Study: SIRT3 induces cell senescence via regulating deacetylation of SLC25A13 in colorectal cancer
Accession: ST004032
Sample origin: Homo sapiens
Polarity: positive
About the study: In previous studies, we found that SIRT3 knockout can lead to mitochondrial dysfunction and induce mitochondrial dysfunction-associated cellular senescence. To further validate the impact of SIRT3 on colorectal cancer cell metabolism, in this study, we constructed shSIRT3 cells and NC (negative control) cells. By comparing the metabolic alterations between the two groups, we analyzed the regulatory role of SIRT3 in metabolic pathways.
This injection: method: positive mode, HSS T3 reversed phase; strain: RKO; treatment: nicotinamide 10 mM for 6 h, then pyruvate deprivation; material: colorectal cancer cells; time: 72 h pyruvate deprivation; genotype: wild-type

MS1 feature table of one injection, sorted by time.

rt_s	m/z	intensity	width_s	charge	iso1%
835	115.0169	3.6e5	36	-	-
837	102.0549	2.9e6	23	-	-
837	197.9915	9.4e5	48	-	-
837	200.9906	7.6e5	37	-	-
838	633.9494	4.8e5	12	1	48
839	214.0388	4.9e5	39	-	-
840	115.9637	1.3e6	6	-	-
840	172.9956	6.3e5	41	-	-
840	111.9842	1.0e6	50	-	-
841	201.9747	6.1e5	25	-	-
841	172.9923	3.2e5	32	-	-
844	227.9816	1.6e6	52	-	-
844	169.9968	8.7e5	49	-	-
848	115.9638	1.4e6	38	-	-
849	276.8952	6.4e5	35	-	-
849	294.8612	4.1e5	31	-	-
872	127.0749	3.4e5	37	-	-
